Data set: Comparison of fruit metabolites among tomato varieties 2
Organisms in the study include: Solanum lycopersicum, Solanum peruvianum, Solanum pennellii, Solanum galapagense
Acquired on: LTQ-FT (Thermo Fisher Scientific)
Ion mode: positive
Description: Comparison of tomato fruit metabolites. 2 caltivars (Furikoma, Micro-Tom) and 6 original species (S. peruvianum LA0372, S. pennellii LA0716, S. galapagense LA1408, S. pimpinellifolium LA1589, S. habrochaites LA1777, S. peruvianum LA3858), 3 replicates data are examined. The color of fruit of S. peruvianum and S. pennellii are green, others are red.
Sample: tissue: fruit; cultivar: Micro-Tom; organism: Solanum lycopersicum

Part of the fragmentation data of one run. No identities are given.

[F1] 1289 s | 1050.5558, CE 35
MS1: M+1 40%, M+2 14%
414.3755: 142
432.3512: 364
558.4856: 54
576.4750: 88
594.4746: 351
756.3910: 44
888.4490: 96
918.4712: 228
1002.5061: 213
1032.5203: 1000

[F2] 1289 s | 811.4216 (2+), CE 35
666.2247: 114
680.1962: 374
680.9105: 169
723.0448: 153
736.3577: 116
737.0220: 1000
788.3327: 111
1164.6295: 89
1165.5527: 134
1222.5389: 81

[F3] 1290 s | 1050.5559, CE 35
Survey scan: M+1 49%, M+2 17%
414.3427: 152
432.4210: 403
558.4171: 49
576.5220: 66
594.4525: 341
756.4687: 42
888.4431: 92
918.4764: 190
1002.4414: 229
1032.5308: 1000

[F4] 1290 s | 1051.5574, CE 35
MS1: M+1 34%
414.4094: 56
415.4521: 72
432.4081: 188
433.4563: 194
594.4160: 126
595.4894: 214
889.4655: 76
919.5854: 161
1003.5461: 258
1033.4652: 1000

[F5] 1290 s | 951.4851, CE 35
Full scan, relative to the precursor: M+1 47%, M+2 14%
521.5121: 335
626.1080: 312
669.4593: 353
820.2566: 324
831.1951: 342
879.4856: 335
892.2701: 457
910.7044: 970
926.8873: 581
933.6730: 1000

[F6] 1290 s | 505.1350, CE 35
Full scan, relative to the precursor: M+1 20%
343.0995: 617
348.8342: 487
384.9745: 327
415.1981: 298
424.4072: 552
450.2544: 310
467.2451: 281
473.3249: 488
480.2641: 522
487.1748: 1000

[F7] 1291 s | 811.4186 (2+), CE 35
666.3854: 163
680.2357: 497
680.9655: 154
722.7720: 121
736.4604: 239
737.0709: 1000
788.4916: 230
1066.4385: 87
1164.6349: 124
1165.5369: 158

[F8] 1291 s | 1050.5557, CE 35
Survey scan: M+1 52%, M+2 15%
384.4079: 57
414.4582: 163
432.3394: 364
576.5055: 76
594.4819: 367
756.3849: 54
888.4456: 110
918.5750: 205
1002.5706: 220
1032.4832: 1000

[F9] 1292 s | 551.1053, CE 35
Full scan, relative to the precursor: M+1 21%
303.0992: 1000
345.2001: 19
533.0610: 22

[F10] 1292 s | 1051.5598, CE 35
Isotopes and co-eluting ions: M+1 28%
415.4579: 97
432.3929: 212
433.4830: 148
577.4198: 66
594.4293: 152
595.4847: 208
889.4103: 108
919.5614: 208
1003.4260: 253
1033.4935: 1000

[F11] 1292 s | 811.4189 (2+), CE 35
666.3031: 157
680.2548: 561
681.0016: 176
722.7659: 133
736.7623: 1000
737.3991: 276
788.5770: 213
1066.4529: 93
1165.5183: 194
1222.5854: 107

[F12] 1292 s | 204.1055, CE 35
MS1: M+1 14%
158.1093: 78
187.1103: 1000

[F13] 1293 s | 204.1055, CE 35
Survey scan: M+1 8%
158.1415: 75
187.0914: 1000

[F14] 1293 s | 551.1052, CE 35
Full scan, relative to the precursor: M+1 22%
303.1057: 1000
345.1331: 24
533.0665: 27

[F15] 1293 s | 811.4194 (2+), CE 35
666.2096: 142
680.3913: 611
722.9051: 135
736.7870: 1000
737.4980: 351
788.5250: 244
793.6040: 99
1164.5631: 91
1165.5073: 197
1222.5873: 80

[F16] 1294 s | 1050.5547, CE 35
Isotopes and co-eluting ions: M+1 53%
384.3724: 39
414.3456: 154
432.4110: 371
576.4291: 90
594.4464: 355
756.3729: 52
888.3785: 106
918.5162: 192
1002.5513: 214
1032.5767: 1000

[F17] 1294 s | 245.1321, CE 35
142.1722: 74
170.0355: 222
176.0880: 59
199.2179: 1000
202.1530: 87
203.0489: 100
216.0618: 548
217.2393: 410
227.0942: 465
228.1252: 70

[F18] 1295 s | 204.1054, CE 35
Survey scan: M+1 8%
76.1177: 12
100.2079: 48
158.1696: 85
187.0255: 1000

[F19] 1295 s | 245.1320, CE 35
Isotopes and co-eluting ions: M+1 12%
145.1665: 109
170.1406: 119
199.1920: 1000
203.1407: 139
204.1501: 204
215.1695: 92
216.0220: 867
217.0942: 540
226.9917: 466
228.2191: 133

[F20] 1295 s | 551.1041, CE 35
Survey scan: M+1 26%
303.0655: 1000
345.2025: 20
533.0436: 26

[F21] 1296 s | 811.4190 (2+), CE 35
666.3836: 117
680.2357: 436
681.0673: 162
723.1526: 143
736.8185: 1000
737.5242: 244
788.4857: 229
1164.6034: 104
1165.5739: 169
1222.5128: 74

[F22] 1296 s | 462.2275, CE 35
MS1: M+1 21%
144.0113: 38
162.0558: 355
179.0918: 1000
213.2193: 44
233.0001: 36
308.0739: 918
315.1407: 251
333.0615: 703
387.2774: 117
444.2143: 59

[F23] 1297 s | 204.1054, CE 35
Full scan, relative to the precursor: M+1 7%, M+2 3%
76.1197: 11
100.1976: 52
158.2045: 73
187.0100: 1000

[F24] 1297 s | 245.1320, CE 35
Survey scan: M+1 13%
170.0093: 110
175.1880: 97
185.1335: 69
199.0862: 412
201.9697: 123
203.0638: 298
203.9805: 344
215.9595: 1000
217.2053: 486
227.1313: 661

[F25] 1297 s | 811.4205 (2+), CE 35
666.2274: 100
680.2213: 494
680.9741: 152
722.8227: 125
736.7435: 1000
737.4647: 294
788.4684: 209
793.6414: 88
1066.4606: 89
1165.4977: 176

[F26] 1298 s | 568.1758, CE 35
273.0975: 895
274.0964: 1000
316.2432: 61
406.2365: 110
417.2203: 100
418.1716: 279
435.0342: 197
436.1509: 579
549.4423: 256
550.2787: 142

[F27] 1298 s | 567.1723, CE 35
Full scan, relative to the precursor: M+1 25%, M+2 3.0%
195.0528: 12
273.0516: 1000
297.0724: 22
315.1482: 27
339.1753: 23
399.0074: 22
404.8501: 33
417.1227: 136
434.9037: 189
531.0961: 16

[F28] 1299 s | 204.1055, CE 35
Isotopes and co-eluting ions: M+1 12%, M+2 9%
76.1119: 11
100.2344: 49
158.1362: 70
187.0865: 1000

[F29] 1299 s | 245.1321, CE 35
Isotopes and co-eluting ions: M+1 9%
170.0503: 107
171.2144: 147
181.1008: 130
199.1999: 340
203.1483: 251
204.0765: 128
215.9923: 1000
217.0455: 375
227.1071: 367
236.1927: 187

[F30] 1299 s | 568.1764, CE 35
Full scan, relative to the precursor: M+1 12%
273.0650: 702
274.1597: 1000
316.1573: 101
400.1543: 80
417.1570: 109
418.0889: 287
434.9072: 103
435.9031: 412
549.3661: 122
550.2601: 133

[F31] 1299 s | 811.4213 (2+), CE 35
666.1931: 90
680.2447: 448
681.0829: 137
722.7839: 94
736.9202: 1000
788.3149: 152
789.0922: 98
793.6309: 81
1066.5813: 78
1165.5090: 153

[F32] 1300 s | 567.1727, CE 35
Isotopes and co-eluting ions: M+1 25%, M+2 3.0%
273.1376: 1000
297.2396: 19
315.1370: 40
339.0550: 21
399.1268: 17
404.9897: 32
417.1533: 122
434.3975: 15
435.1055: 174
549.1974: 15

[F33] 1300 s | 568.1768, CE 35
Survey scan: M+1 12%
273.1384: 794
274.1273: 1000
417.2100: 138
418.2549: 415
434.9957: 186
436.0682: 631
502.8254: 153
544.7956: 106
549.5753: 279
550.3768: 134

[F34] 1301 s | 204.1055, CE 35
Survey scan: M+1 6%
76.0867: 13
100.2089: 46
158.0711: 82
187.0628: 1000

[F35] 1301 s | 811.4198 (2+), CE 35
666.2803: 90
680.3517: 483
722.9490: 118
736.9312: 1000
737.8881: 61
788.5567: 188
793.6619: 73
1066.4617: 73
1164.4869: 51
1165.4550: 143

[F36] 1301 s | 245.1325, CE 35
169.8514: 196
189.1645: 128
199.1593: 420
202.2129: 133
203.0605: 217
204.0237: 333
216.0524: 1000
217.0713: 363
218.1492: 138
227.1489: 579

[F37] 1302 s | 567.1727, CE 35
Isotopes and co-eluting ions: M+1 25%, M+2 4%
273.1368: 1000
297.0324: 20
315.0824: 39
339.1891: 22
399.0558: 21
404.9246: 30
417.1281: 121
429.0884: 17
435.0231: 196
549.0410: 14

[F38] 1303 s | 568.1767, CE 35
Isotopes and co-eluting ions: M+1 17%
273.0594: 628
274.1229: 1000
405.9340: 84
417.3797: 126
418.0717: 275
434.9650: 89
436.0677: 301
502.9020: 39
549.4554: 60
550.1452: 76

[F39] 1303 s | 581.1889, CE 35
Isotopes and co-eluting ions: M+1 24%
273.1465: 1000
368.3121: 34
383.1538: 33
401.0554: 42
417.2203: 79
418.5113: 46
419.1241: 83
434.8806: 258
562.6443: 40
563.3284: 32

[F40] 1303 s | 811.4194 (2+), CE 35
666.2109: 115
680.2127: 467
680.9836: 143
722.8574: 108
736.7752: 1000
737.4996: 303
788.3141: 167
793.6810: 108
1165.5150: 206
1222.5059: 85

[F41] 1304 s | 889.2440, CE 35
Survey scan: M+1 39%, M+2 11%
303.1208: 1000
345.2224: 306
424.8381: 273
449.2015: 170
465.0120: 362
506.8506: 310
580.9173: 628
727.1112: 465
742.9601: 564
870.7061: 283

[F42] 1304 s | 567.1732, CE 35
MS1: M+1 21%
273.0659: 1000
297.1648: 24
315.1774: 29
339.1160: 20
399.0908: 28
404.9310: 49
417.0594: 139
434.9120: 196
531.0790: 17
549.2538: 21

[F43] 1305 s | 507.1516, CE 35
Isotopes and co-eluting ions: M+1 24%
163.0372: 327
265.1220: 266
325.1528: 411
327.1331: 177
344.3772: 197
345.1938: 169
368.2597: 172
418.1842: 291
425.8192: 162
489.1668: 1000

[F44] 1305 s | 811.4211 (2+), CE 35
666.2223: 121
680.2685: 477
681.0220: 208
722.9106: 165
736.7936: 1000
737.5222: 355
788.4930: 263
793.6579: 123
1164.4939: 96
1165.4744: 180

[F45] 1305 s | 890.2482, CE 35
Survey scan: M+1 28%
303.1874: 192
387.0659: 187
581.9465: 204
612.3539: 273
654.0294: 266
728.4338: 648
742.9287: 260
744.0600: 726
816.9091: 248
871.3990: 1000

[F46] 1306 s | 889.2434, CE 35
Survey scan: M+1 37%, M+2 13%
303.1328: 1000
411.1270: 128
581.0607: 222
611.2070: 152
623.0423: 125
726.4680: 123
727.3669: 152
742.8577: 292
743.4799: 127
870.3243: 196

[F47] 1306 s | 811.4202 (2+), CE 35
666.2429: 97
680.2779: 406
681.0760: 85
723.1083: 106
736.9316: 1000
788.5840: 201
1066.5348: 76
1164.4978: 68
1165.5380: 146
1222.5355: 67

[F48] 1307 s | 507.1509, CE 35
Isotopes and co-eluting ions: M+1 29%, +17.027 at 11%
162.9943: 198
324.7103: 255
325.3554: 191
345.2220: 172
400.2170: 322
418.1848: 389
425.9042: 616
463.3425: 147
470.7091: 156
489.3023: 1000

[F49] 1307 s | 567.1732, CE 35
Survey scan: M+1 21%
273.0672: 1000
315.1469: 23
339.1458: 21
381.0825: 21
405.0573: 34
417.0214: 150
435.0065: 170
506.4145: 37
548.3536: 20
549.1258: 30

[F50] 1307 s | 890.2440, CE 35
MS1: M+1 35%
303.1396: 1000
515.1923: 536
546.0137: 647
564.5523: 406
581.9768: 510
728.1848: 986
770.0297: 496
817.0527: 573
846.3039: 997
871.8775: 744

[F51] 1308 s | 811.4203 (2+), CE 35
666.2512: 144
680.1950: 553
680.9780: 163
722.9409: 164
736.7516: 1000
737.4982: 374
788.5793: 174
793.6374: 129
1164.5327: 103
1165.5040: 216

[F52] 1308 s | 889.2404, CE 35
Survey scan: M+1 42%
303.0781: 847
449.2378: 337
517.5390: 271
527.9818: 273
581.4495: 482
727.0519: 620
742.9490: 447
784.8795: 1000
853.7903: 451
871.1793: 776

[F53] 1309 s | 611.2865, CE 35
195.0698: 125
196.1965: 127
303.1365: 120
397.2467: 329
398.2888: 717
399.2519: 880
448.3263: 199
449.2175: 654
450.2537: 1000
579.3561: 404

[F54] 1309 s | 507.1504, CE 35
324.8639: 431
368.2457: 277
376.8639: 331
417.0476: 209
418.1462: 354
426.3968: 242
446.0734: 246
452.4994: 210
471.0991: 227
489.2166: 1000

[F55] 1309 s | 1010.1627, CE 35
969.2107: 660
971.7788: 378
973.5865: 875
976.3022: 899
977.6932: 182
980.8057: 1000
989.7148: 149
991.8599: 156
994.1094: 480
996.7394: 203

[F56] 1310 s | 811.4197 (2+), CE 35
666.4123: 172
680.2570: 611
681.0282: 197
722.7956: 95
736.7850: 1000
737.4849: 340
788.4780: 254
793.5303: 87
1164.5103: 96
1165.5222: 152

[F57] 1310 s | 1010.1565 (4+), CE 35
969.4008: 252
971.7111: 235
973.7145: 383
975.9921: 459
980.6965: 305
1174.1785: 540
1201.4629: 256
1220.4072: 349
1266.5760: 378
1307.2804: 1000

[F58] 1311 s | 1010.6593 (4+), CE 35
973.7593: 355
976.4509: 383
980.8984: 501
1168.1464: 270
1173.8674: 445
1201.7439: 273
1220.7540: 354
1266.7865: 236
1301.2655: 263
1307.3329: 1000

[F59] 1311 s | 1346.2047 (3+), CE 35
1125.5818: 130
1134.7119: 126
1162.3085: 117
1167.3352: 147
1167.9757: 284
1173.7394: 1000
1174.4950: 104
1297.9597: 137
1307.4886: 180
1661.9061: 133

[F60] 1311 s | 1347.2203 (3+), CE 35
1135.0697: 278
1162.7781: 156
1168.3562: 784
1173.9747: 1000
1174.6013: 546
1298.4019: 268
1301.5188: 166
1307.4969: 289
1313.4885: 162
1760.7782: 188

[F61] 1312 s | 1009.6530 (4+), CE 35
969.1929: 274
973.6180: 554
976.2349: 521
1167.8130: 396
1173.8044: 865
1201.4851: 348
1212.1093: 602
1220.3538: 480
1301.3632: 567
1307.1385: 1000

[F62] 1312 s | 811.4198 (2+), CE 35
666.2428: 129
680.4214: 673
723.2186: 187
736.7896: 1000
737.4171: 317
788.5209: 260
793.6492: 116
1066.4512: 87
1164.6348: 93
1165.6089: 181

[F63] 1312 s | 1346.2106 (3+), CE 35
1161.7258: 218
1167.9005: 604
1173.5789: 1000
1174.3318: 575
1291.9717: 159
1295.3992: 183
1301.5044: 254
1307.1245: 250
1313.1053: 145
1661.9376: 140

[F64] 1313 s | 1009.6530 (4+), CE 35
968.9421: 413
973.4014: 344
976.0349: 515
1167.6808: 333
1173.6287: 704
1206.2039: 299
1211.9888: 583
1220.3364: 333
1300.9935: 445
1306.9056: 1000

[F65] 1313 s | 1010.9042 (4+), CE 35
969.5564: 354
973.9252: 444
976.3887: 496
980.8762: 445
1173.8779: 470
1174.6609: 321
1212.7024: 405
1221.1119: 328
1301.4083: 432
1307.7721: 1000

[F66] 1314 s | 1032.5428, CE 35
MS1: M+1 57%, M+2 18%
378.3801: 32
396.4383: 78
414.4408: 77
558.3363: 22
576.3765: 109
738.4972: 15
852.5084: 21
870.4421: 38
900.5139: 104
1014.5005: 1000

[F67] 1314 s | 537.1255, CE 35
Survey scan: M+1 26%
179.0571: 18
195.1180: 33
289.1428: 1000
313.1744: 76
331.1318: 148
355.1130: 71
383.0965: 36
397.0712: 90
501.0171: 107
519.0858: 227

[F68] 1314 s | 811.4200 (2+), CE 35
666.2319: 79
679.9274: 112
680.6312: 426
722.9305: 104
736.9119: 1000
788.3653: 144
789.0989: 58
793.5862: 95
1165.5933: 149
1222.4868: 76

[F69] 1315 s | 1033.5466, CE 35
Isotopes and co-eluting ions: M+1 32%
396.4372: 35
397.3287: 44
414.3450: 35
415.3766: 53
559.5388: 22
576.3309: 31
577.4354: 66
871.4879: 43
901.6100: 77
1015.4911: 1000

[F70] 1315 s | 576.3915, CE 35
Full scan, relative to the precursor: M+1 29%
253.3058: 77
271.2611: 18
396.3755: 16
558.4120: 1000
559.4016: 46

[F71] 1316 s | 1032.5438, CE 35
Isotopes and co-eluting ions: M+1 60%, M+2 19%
378.4554: 36
396.4418: 69
414.4199: 109
558.4408: 26
576.4690: 92
870.4341: 57
882.4515: 15
900.5244: 83
1014.4497: 1000
1015.5947: 20

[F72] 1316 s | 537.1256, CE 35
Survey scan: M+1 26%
179.1638: 20
195.0474: 32
289.0775: 1000
313.0688: 84
331.1345: 120
355.1691: 58
383.1088: 33
397.0602: 96
501.0404: 99
519.0942: 205

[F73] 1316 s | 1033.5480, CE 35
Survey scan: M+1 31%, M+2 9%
396.3972: 36
397.4359: 44
414.3863: 46
415.4373: 49
576.3430: 30
577.4897: 78
871.5355: 32
883.5557: 21
901.4830: 106
1015.4871: 1000

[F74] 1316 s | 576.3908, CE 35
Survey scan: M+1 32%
253.2203: 85
271.1758: 27
396.4705: 20
558.4409: 1000
559.4273: 31

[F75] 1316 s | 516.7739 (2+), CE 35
179.1084: 76
266.8148: 76
308.1102: 1000
351.2453: 132
369.3614: 208
435.1584: 120
456.3373: 80
472.2631: 96
498.0225: 146
498.8130: 102

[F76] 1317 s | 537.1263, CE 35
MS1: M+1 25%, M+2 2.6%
179.0720: 19
195.0040: 30
289.1043: 1000
313.2231: 66
331.0544: 132
355.0704: 64
383.0310: 32
397.1556: 82
500.9521: 106
519.0984: 220

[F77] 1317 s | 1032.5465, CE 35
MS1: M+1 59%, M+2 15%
378.4194: 33
396.3393: 64
414.4168: 119
558.5101: 35
576.4594: 102
852.3766: 16
870.4445: 51
900.5181: 94
1014.4764: 1000
1015.4843: 21

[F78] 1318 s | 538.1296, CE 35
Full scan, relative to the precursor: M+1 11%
289.0899: 663
290.0920: 1000
314.1445: 65
331.0403: 59
332.0869: 121
356.1370: 61
398.1237: 107
501.9844: 137
519.2755: 57
520.1470: 285

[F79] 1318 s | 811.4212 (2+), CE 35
666.5784: 175
680.2464: 455
680.9780: 172
723.0644: 158
736.7662: 1000
737.4622: 362
788.5074: 216
794.0085: 92
1066.4358: 81
1165.4885: 210

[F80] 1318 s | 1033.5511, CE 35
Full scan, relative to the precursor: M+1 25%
396.4173: 23
397.4197: 36
414.3905: 40
415.4139: 36
576.4575: 34
577.4236: 66
871.5277: 40
901.4135: 84
1015.4790: 1000
1016.3678: 23

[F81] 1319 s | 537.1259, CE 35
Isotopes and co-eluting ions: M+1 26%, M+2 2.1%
179.0743: 20
195.1502: 31
289.0695: 1000
313.1113: 75
331.1859: 127
355.1967: 68
383.2133: 33
397.0360: 85
501.0959: 108
519.0020: 215

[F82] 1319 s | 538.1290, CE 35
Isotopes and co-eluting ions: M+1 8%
289.0872: 1000
290.0618: 777
331.0239: 113
332.1442: 124
356.1755: 66
398.2068: 79
500.9583: 94
502.0189: 138
519.0495: 157
520.0575: 316

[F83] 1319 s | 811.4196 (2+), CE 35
666.2000: 78
680.2226: 397
680.9672: 98
723.0358: 130
736.9231: 1000
788.4954: 174
793.7255: 100
1066.4086: 63
1164.5504: 72
1165.5393: 146

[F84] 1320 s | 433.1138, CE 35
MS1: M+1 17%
271.0611: 1000
344.1689: 17

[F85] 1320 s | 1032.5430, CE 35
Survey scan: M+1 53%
396.4145: 84
414.3408: 182
558.3628: 32
576.4421: 138
708.4441: 16
870.4779: 43
882.5131: 20
900.5123: 116
1014.4803: 1000
1015.3870: 38

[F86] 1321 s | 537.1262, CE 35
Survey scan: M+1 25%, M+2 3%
179.0179: 19
195.0574: 33
289.1138: 1000
313.1672: 71
331.0858: 122
355.1882: 67
383.0111: 21
397.0338: 85
500.9584: 94
518.9895: 203

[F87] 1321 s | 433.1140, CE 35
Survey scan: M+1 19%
271.0878: 1000

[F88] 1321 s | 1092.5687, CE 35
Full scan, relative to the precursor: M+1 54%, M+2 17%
385.2266: 12
1003.2455: 11
1014.4146: 17
1032.4731: 1000
1074.5142: 76

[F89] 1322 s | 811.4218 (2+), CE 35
666.2255: 142
680.2332: 458
681.0250: 149
722.8347: 136
736.7776: 1000
737.5560: 320
788.2874: 175
793.5299: 115
1164.5208: 88
1165.4778: 182

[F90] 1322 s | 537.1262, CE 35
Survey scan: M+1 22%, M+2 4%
179.1504: 24
195.1412: 32
289.0859: 1000
313.1837: 86
331.1290: 135
355.1967: 63
383.1258: 30
397.1862: 95
501.0244: 103
519.0064: 186

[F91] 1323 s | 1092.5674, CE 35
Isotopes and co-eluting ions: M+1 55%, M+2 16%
414.4189: 15
576.5430: 11
1003.3376: 15
1014.6537: 18
1032.4287: 1000
1074.5969: 63

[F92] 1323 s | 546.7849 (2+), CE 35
472.2332: 330
483.8884: 258
497.9765: 1000
524.8840: 256
533.4623: 864
534.6423: 477
571.3416: 269
582.8852: 365
642.2849: 482
736.4864: 325

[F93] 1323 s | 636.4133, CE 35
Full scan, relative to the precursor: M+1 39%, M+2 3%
435.3205: 32
547.2763: 98
576.3655: 1000
618.3887: 48

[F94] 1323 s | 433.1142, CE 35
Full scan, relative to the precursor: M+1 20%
271.0791: 1000

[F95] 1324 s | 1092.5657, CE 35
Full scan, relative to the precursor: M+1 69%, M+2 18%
385.3645: 13
414.4236: 16
1003.2502: 14
1014.5096: 15
1032.4473: 1000
1074.4974: 110

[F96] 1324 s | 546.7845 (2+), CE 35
404.9952: 401
472.2383: 286
497.9562: 1000
533.1843: 331
533.7976: 292
534.7856: 399
583.0654: 373
642.3536: 298
736.6927: 748
744.6441: 258

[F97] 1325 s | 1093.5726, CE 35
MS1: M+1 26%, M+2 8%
414.4001: 12
1004.3569: 13
1015.6360: 21
1032.5046: 294
1033.4510: 1000
1074.7153: 30
1075.5586: 80

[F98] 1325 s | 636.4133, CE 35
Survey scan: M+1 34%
435.2492: 29
547.2458: 91
558.4081: 12
576.3465: 1000
618.3748: 49

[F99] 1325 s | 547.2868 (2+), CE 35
404.7902: 370
498.2210: 345
498.9149: 398
525.1761: 452
529.2869: 517
534.6147: 461
535.4573: 1000
583.1971: 340
642.3316: 365
737.4658: 577

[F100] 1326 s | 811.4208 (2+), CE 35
666.2711: 158
680.2336: 488
680.9933: 134
722.8209: 125
736.7808: 1000
737.4556: 360
788.3351: 123
793.6733: 109
1164.5103: 86
1165.5272: 206
